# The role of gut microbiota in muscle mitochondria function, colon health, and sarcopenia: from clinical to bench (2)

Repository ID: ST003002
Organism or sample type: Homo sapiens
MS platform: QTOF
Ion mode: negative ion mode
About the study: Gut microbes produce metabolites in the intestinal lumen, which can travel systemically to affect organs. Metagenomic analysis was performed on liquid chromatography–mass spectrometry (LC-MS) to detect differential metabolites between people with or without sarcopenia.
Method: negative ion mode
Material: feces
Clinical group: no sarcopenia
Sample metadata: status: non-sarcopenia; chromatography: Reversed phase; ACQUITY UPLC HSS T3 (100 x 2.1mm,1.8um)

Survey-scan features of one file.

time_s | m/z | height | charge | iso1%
755 | 363.941 | 2.7e2 | - | -
756 | 119.947 | 5.0e2 | - | -
756 | 184.885 | 3.8e2 | - | -
756 | 201.889 | 3.6e2 | - | -
756 | 122.894 | 5.4e2 | - | -
756 | 249.978 | 3.7e2 | - | -
756 | 983.990 | 3.6e2 | - | -
757 | 177.845 | 9.4e2 | - | -
757 | 223.848 | 8.6e2 | - | -
757 | 125.874 | 8.6e2 | - | -
757 | 127.871 | 6.0e2 | - | -
758 | 297.733 | 2.4e2 | - | -
761 | 181.937 | 4.2e2 | - | -
761 | 166.833 | 2.8e2 | - | -
762 | 374.805 | 5.6e2 | - | -
762 | 271.836 | 3.3e2 | - | -
762 | 265.918 | 3.0e2 | - | -
762 | 178.951 | 1.2e3 | - | -
762 | 179.882 | 1.1e3 | - | -
762 | 238.888 | 6.8e2 | - | -
762 | 257.924 | 4.6e2 | - | -
762 | 212.901 | 3.8e2 | - | -
763 | 178.963 | 6.4e2 | - | -
763 | 352.823 | 1.1e3 | - | -
763 | 196.885 | 6.0e2 | - | -
763 | 259.838 | 3.6e2 | - | -
763 | 196.924 | 3.6e2 | - | -
764 | 270.829 | 1.0e3 | - | -
764 | 384.760 | 5.0e2 | - | -
764 | 209.903 | 2.8e2 | - | -
764 | 368.790 | 6.4e2 | - | -
764 | 336.857 | 5.8e2 | - | -
764 | 472.771 | 4.3e2 | - | -
764 | 250.846 | 4.0e2 | - | -
764 | 118.942 | 3.8e2 | - | -
764 | 272.828 | 3.5e2 | - | -
764 | 245.864 | 3.3e2 | - | -
765 | 151.887 | 1.5e3 | - | -
765 | 150.938 | 7.1e2 | - | -
765 | 87.926 | 4.5e2 | - | -
765 | 314.874 | 5.8e2 | - | -
765 | 245.843 | 4.3e2 | - | -
765 | 450.789 | 4.2e2 | - | -
765 | 488.737 | 4.0e2 | - | -
765 | 218.905 | 3.9e2 | - | -
765 | 390.772 | 3.6e2 | - | -
766 | 101.925 | 2.4e2 | - | -
766 | 243.844 | 6.7e2 | - | -
766 | 345.808 | 3.3e2 | - | -
766 | 294.891 | 2.9e2 | - | -
767 | 95.953 | 3.3e2 | - | -
767 | 249.838 | 5.0e2 | - | -
767 | 183.877 | 4.5e2 | - | -
767 | 358.838 | 2.7e2 | - | -
767 | 216.860 | 2.7e2 | - | -
768 | 346.814 | 4.8e2 | - | -
768 | 218.886 | 5.0e2 | - | -
769 | 152.918 | 4.7e2 | - | -
769 | 265.919 | 3.2e2 | - | -
771 | 329.841 | 5.9e2 | - | -
771 | 503.701 | 5.7e2 | - | -
771 | 180.831 | 5.5e2 | - | -
771 | 226.824 | 4.2e2 | - | -
771 | 172.880 | 3.1e2 | - | -
772 | 157.863 | 2.8e2 | - | -
772 | 367.788 | 6.0e2 | - | -
772 | 200.945 | 3.7e2 | - | -
773 | 287.831 | 5.3e2 | - | -
774 | 167.905 | 3.9e2 | - | -
776 | 162.893 | 3.0e2 | - | -
777 | 249.847 | 3.5e2 | - | -
777 | 255.232 | 2.8e2 | - | -
778 | 514.891 | 2.9e2 | - | -
778 | 189.858 | 3.0e2 | - | -
779 | 389.769 | 6.3e2 | - | -
779 | 168.911 | 2.8e2 | - | -
779 | 113.989 | 2.4e2 | - | -
779 | 257.819 | 4.3e2 | - | -
780 | 221.825 | 5.6e2 | - | -
780 | 178.962 | 4.6e2 | - | -
780 | 305.880 | 2.8e2 | - | -
781 | 212.899 | 2.9e2 | - | -
781 | 1036.991 | 2.8e2 | - | -
782 | 203.857 | 4.9e2 | - | -
782 | 238.891 | 3.9e2 | - | -
785 | 305.797 | 5.0e2 | - | -
786 | 181.937 | 3.0e2 | - | -
786 | 268.953 | 3.2e2 | - | -
787 | 245.864 | 7.2e2 | - | -
787 | 168.912 | 3.4e2 | - | -
788 | 238.887 | 3.6e2 | - | -
788 | 223.822 | 4.4e2 | - | -
791 | 172.881 | 3.1e2 | - | -
791 | 200.945 | 3.2e2 | - | -
792 | 238.889 | 4.9e2 | - | -
792 | 955.968 | 2.8e2 | - | -
794 | 121.923 | 3.0e2 | - | -
794 | 305.880 | 2.9e2 | - | -
794 | 1036.991 | 2.4e2 | - | -
796 | 195.770 | 4.2e2 | - | -
796 | 181.937 | 2.7e2 | - | -
797 | 255.232 | 3.4e2 | - | -
799 | 59.015 | 3.0e2 | - | -
799 | 204.863 | 3.5e2 | - | -
800 | 247.866 | 3.4e2 | - | -
802 | 157.863 | 2.8e2 | - | -
802 | 217.860 | 2.4e2 | - | -
805 | 181.938 | 3.1e2 | - | -
806 | 267.937 | 2.9e2 | - | -
807 | 273.828 | 3.0e2 | - | -
807 | 117.020 | 2.7e2 | - | -
807 | 226.824 | 2.9e2 | - | -
808 | 209.949 | 3.9e2 | - | -
808 | 147.946 | 2.7e2 | - | -
808 | 168.913 | 3.3e2 | - | -
810 | 223.822 | 3.8e2 | - | -
811 | 183.877 | 3.0e2 | - | -
812 | 139.873 | 3.1e2 | - | -
812 | 267.939 | 3.7e2 | - | -
812 | 150.938 | 3.3e2 | - | -
816 | 157.863 | 2.9e2 | - | -
817 | 267.935 | 4.5e2 | - | -
818 | 185.876 | 4.7e2 | - | -
818 | 87.926 | 3.2e2 | - | -
819 | 204.864 | 2.7e2 | - | -
819 | 1036.992 | 2.6e2 | - | -
821 | 146.939 | 3.9e2 | - | -
822 | 59.015 | 3.5e2 | - | -
822 | 246.869 | 3.3e2 | - | -
823 | 267.938 | 4.4e2 | - | -
824 | 204.864 | 3.7e2 | - | -
824 | 223.822 | 3.1e2 | - | -
824 | 139.873 | 2.9e2 | - | -
824 | 514.892 | 2.7e2 | - | -
825 | 255.232 | 2.7e2 | - | -
825 | 143.991 | 2.4e2 | - | -
827 | 180.831 | 3.4e2 | - | -
829 | 168.913 | 3.4e2 | - | -
829 | 217.860 | 2.6e2 | - | -
830 | 203.858 | 3.3e2 | - | -
830 | 146.941 | 2.8e2 | - | -
830 | 146.938 | 3.3e2 | - | -
832 | 255.232 | 2.9e2 | - | -
